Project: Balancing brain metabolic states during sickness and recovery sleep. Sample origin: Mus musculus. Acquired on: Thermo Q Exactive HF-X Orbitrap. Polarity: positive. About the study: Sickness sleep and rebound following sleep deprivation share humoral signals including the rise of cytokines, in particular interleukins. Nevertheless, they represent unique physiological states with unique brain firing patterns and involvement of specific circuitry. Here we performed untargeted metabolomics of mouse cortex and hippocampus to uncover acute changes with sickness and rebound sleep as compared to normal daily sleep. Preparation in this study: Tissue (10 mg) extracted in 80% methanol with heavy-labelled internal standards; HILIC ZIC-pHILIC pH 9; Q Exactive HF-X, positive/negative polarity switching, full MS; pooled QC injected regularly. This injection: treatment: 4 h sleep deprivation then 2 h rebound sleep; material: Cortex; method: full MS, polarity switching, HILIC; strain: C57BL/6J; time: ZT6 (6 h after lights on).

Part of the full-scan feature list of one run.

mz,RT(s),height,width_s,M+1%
128.1069,17,7.8e6,19,-
124.0869,22,8.0e6,7,-
124.0869,25,8.8e6,8,-
114.0913,25,7.9e6,9,-
104.0705,26,6.7e6,14,-
114.0913,29,8.3e6,18,-
114.0913,31,8.0e6,5,-
124.0870,34,8.5e6,9,-
124.0870,38,8.9e6,6,-
128.1069,39,8.3e6,38,-
104.0706,39,6.7e6,9,-
114.0913,48,8.1e6,10,-
104.0705,48,6.7e6,11,-
114.0913,54,7.6e6,5,-
104.0705,57,6.7e6,11,-
124.0870,58,8.6e6,15,-
114.0913,58,7.5e6,5,-
124.0869,68,8.9e6,44,-
385.2734,73,8.5e6,8,25
836.5430,76,2.2e7,8,53
792.5532,81,1.4e7,8,46
748.5270,81,1.1e7,8,50
764.5219,81,1.0e7,8,47
768.5534,81,7.0e6,8,48
776.5586,81,6.7e6,8,52
79.3844,82,8.4e6,7,-
714.4682,83,3.8e8,7,46
637.3049,83,1.1e8,7,37
654.3314,83,8.5e7,7,34
473.1916,83,6.0e7,7,25
307.1286,83,2.2e7,7,15
529.2542,83,1.3e7,7,31
730.4630,83,1.3e7,8,45
79.3838,83,1.1e7,6,-
585.3166,83,7.7e6,7,37
377.3451,83,6.7e6,27,10
391.2839,85,1.0e7,10,25
810.6003,86,1.3e7,16,54
834.6006,86,8.1e6,13,57
806.5687,87,4.0e7,14,51
782.5686,87,4.0e7,14,44
451.3179,87,3.3e7,16,25
786.6001,87,1.3e7,16,47
832.5844,87,8.9e6,14,50
91.0542,87,6.6e6,6,-
760.5844,88,1.3e8,17,48
341.3047,88,3.5e7,26,27
359.3152,88,3.4e7,26,21
376.3418,88,2.9e7,27,-
788.6160,88,1.3e7,17,56
758.5687,88,9.9e6,14,44
267.2680,88,6.7e6,11,20
454.2907,89,7.8e6,13,27
284.2870,90,1.6e7,13,17
284.2580,90,9.3e6,9,22
284.3066,90,6.7e6,17,-
355.2840,90,6.6e6,14,33
432.2377,91,3.1e8,14,25
298.2738,91,4.6e7,11,18
107.0855,91,1.3e7,14,8
734.5692,91,1.3e7,16,44
301.3211,91,6.2e6,23,23
284.2945,92,1.8e9,20,20
415.2111,92,6.4e8,14,28
567.5819,92,1.7e8,16,39
119.0855,92,1.2e8,9,9
325.3210,92,4.7e7,22,19
281.1383,92,3.6e7,14,14
135.0804,92,2.8e7,12,8
71.0723,92,1.7e7,12,-
91.0542,92,1.2e7,6,-
732.5530,92,1.2e7,16,-
256.2633,93,1.6e8,16,18
282.2792,93,3.8e7,17,16
539.5506,93,2.7e7,12,44
284.3313,95,8.2e6,16,-
285.2932,95,6.9e6,17,-
192.1149,96,1.3e7,9,10
71.0727,97,1.5e7,23,-
228.1957,97,9.1e6,10,16
119.0855,98,7.5e7,9,-
526.2924,98,6.8e6,11,32
71.0730,100,1.1e7,13,-
302.1959,102,2.4e7,7,12
426.3573,102,1.7e7,10,24
174.1488,103,6.4e7,11,8
359.2173,103,7.8e6,7,16
524.3708,105,2.0e7,9,24
400.3417,105,1.9e7,9,20
522.3551,106,3.7e7,8,27
398.3262,106,6.4e6,7,27
496.3393,107,1.0e8,7,27
124.0869,107,1.3e7,4,-
420.2587,107,6.7e6,7,22
216.1958,108,6.2e7,6,12
128.1069,108,2.3e7,4,6
372.3105,108,1.7e7,6,20
239.1389,108,7.1e6,6,12
192.1594,109,5.6e8,4,10
266.1514,109,5.2e7,3,11
220.1179,109,2.8e7,3,-
247.1664,109,1.5e7,4,-
114.0913,109,1.1e7,51,-
132.1019,109,9.8e6,4,-
181.0260,110,3.7e7,35,4
125.0709,110,2.6e7,4,5
246.2063,110,1.1e7,11,14
190.1074,111,2.9e7,7,8
104.0706,112,3.3e7,9,-
171.1128,112,3.0e7,10,9
212.0951,114,1.9e8,16,0
194.0846,114,2.0e7,9,8
114.0914,114,9.4e6,9,-
118.0862,115,1.5e7,16,5
213.0983,115,1.4e7,16,2
149.0234,115,6.8e6,9,-
123.0553,116,2.0e7,5,-
114.0913,123,9.2e6,8,-
123.0552,130,4.3e7,7,5
192.1594,131,2.6e7,17,-
123.0552,137,4.8e7,10,-
114.0913,143,9.3e6,8,-
198.0526,144,1.5e7,46,-
149.0233,144,6.5e6,40,-
123.0552,154,5.5e7,19,-
246.2062,154,9.8e6,16,-
124.0869,154,8.5e6,12,-
192.1594,155,1.7e7,12,-
128.1069,156,1.3e7,12,-
202.1801,157,1.0e8,18,12
123.0552,160,5.8e7,11,-
83.0603,161,9.8e6,8,5
114.0913,161,9.7e6,22,-
124.0869,162,3.3e7,8,-
98.0713,162,1.0e7,7,-
203.1834,165,1.9e7,8,-
181.0260,165,1.3e7,9,-
128.1069,166,1.7e7,4,-
246.2062,166,1.6e7,9,-
124.0869,168,3.4e7,6,-
123.0553,170,6.6e7,11,-
110.0712,171,7.1e6,4,-
203.1834,172,2.3e7,7,-
246.2062,172,1.7e7,10,13
112.0869,172,1.2e7,9,-
239.1388,173,1.3e7,7,12
114.0913,174,1.1e7,8,-
83.0603,175,2.4e7,7,-
128.1069,175,2.2e7,12,7
98.0713,175,1.8e7,8,-
110.0713,175,9.1e6,6,5
151.0978,175,6.9e6,8,-
124.0869,176,1.0e8,10,7
248.2218,176,1.3e7,8,10
126.1025,176,9.0e6,7,-
522.3549,176,8.9e6,7,27
202.1800,177,3.7e9,4,12
102.0913,177,6.7e7,4,5
496.3392,177,5.1e7,4,20
84.0807,177,1.8e7,4,-
247.1663,177,1.6e7,3,9
99.0552,177,1.4e7,4,-
203.1776,177,1.4e7,4,-
123.0552,179,7.9e8,4,6
266.1513,179,6.1e7,4,-
153.0658,180,7.4e6,4,-
118.0862,181,8.8e6,31,5
212.0950,182,6.0e7,28,-
104.0705,182,8.5e6,6,-
220.1178,184,2.9e7,7,-
114.0913,188,9.8e6,17,-
220.1178,191,3.4e7,11,-
104.0706,191,9.0e6,10,-
124.0870,200,9.4e6,16,-
128.1070,200,8.0e6,9,-
128.1070,206,8.4e6,19,-
220.1179,206,7.7e6,9,-
104.0706,207,8.1e6,17,-
124.0870,212,8.5e6,6,-
104.0706,225,8.1e6,15,-
268.1038,229,4.3e7,8,-
114.0914,231,8.5e6,8,-
149.0233,238,7.2e6,66,-
141.0658,239,6.8e6,12,6
124.0869,240,1.2e7,15,-
268.1038,245,4.2e8,18,11
136.0618,245,8.1e7,18,5
212.0950,245,5.9e7,80,-
128.1070,245,1.0e7,32,-
124.0869,248,1.0e7,6,-
114.0662,249,1.1e7,5,-
114.0913,252,1.0e7,23,-
104.0705,253,6.5e6,7,-
128.1070,254,9.6e6,21,-
114.0913,255,1.0e7,15,-
98.0713,256,1.8e7,5,-
112.0870,256,1.0e7,5,-
140.0819,256,8.6e6,5,-
122.0713,256,7.5e6,5,-
110.0713,256,6.6e6,5,-
